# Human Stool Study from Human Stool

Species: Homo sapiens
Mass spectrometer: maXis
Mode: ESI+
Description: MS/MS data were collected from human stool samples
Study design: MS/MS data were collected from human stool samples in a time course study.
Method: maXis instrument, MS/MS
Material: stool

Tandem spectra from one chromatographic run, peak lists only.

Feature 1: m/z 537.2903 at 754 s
241.224[4]
437.273[4]
438.283[5]
447.221[7]
448.225[5]
462.244[4]
463.297[5]
506.239[4]
507.281[7]
509.290[12]
535.277[48]
535.337[7]
535.391[4]
537.292[100]

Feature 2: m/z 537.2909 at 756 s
217.035[8]
278.966[7]
286.950[8]
378.080[9]
379.069[8]
437.272[10]
447.229[10]
449.238[10]
463.291[8]
507.271[14]
509.301[18]
510.306[7]
535.274[81]
537.292[100]

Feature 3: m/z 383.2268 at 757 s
91.056[9]
109.103[13]
135.119[17]
151.145[9]
163.148[8]
168.996[10]
191.179[14]
198.183[11]
233.236[11]
303.304[13]
321.321[10]
338.342[16]
339.345[15]
383.230[100]

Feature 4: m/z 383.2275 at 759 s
95.085[9]
97.101[9]
125.097[7]
135.116[6]
149.131[14]
156.139[7]
189.006[8]
189.124[6]
191.177[9]
214.256[7]
215.042[6]
339.352[11]
343.232[7]
383.226[100]

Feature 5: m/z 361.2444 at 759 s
108.043[12]
115.021[22]
141.074[11]
143.018[100]
144.021[20]
147.118[11]
175.041[11]
177.157[12]
187.074[12]
235.897[12]
258.052[11]
285.280[15]
322.149[12]
359.302[14]

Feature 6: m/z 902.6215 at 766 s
229.198[9]
321.258[8]
337.252[9]
339.272[31]
355.260[15]
357.282[11]
358.287[8]
492.315[100]
493.319[33]
494.320[10]
508.310[19]
848.602[7]
864.598[15]
865.585[9]

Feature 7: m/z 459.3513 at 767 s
137.093[9]
137.135[10]
149.097[19]
165.092[100]
166.095[18]
177.091[14]
189.130[8]
189.166[9]
191.112[11]
203.111[8]
205.125[17]
367.340[8]
413.354[11]
441.340[10]

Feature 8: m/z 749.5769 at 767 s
147.118[12]
167.115[12]
195.133[13]
201.173[15]
215.180[13]
241.189[10]
243.211[11]
321.266[10]
328.038[10]
357.281[100]
358.284[13]
633.203[9]
710.383[15]
747.476[10]

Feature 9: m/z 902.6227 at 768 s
201.159[6]
229.167[7]
236.100[8]
257.185[7]
339.267[8]
355.268[8]
357.282[17]
492.316[100]
493.319[24]
494.327[13]
508.313[9]
864.600[9]
865.581[7]
866.591[7]

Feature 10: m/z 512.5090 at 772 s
135.088[12]
165.094[22]
192.146[12]
210.998[13]
230.156[13]
256.265[100]
274.273[12]
280.939[12]
283.267[49]
322.724[13]
423.088[12]
429.763[13]
495.344[12]
512.503[59]

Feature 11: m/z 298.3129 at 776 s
97.101[16]
102.093[26]
115.965[24]
117.959[17]
133.971[16]
139.119[17]
141.130[18]
157.105[20]
192.875[17]
215.887[35]
218.921[17]
228.895[27]
233.901[34]
298.311[100]

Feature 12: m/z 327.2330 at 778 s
116.968[10]
116.992[10]
192.873[12]
202.869[12]
215.890[12]
220.874[10]
221.866[13]
233.903[30]
238.882[13]
241.882[14]
243.886[9]
246.907[10]
261.896[8]
327.233[100]
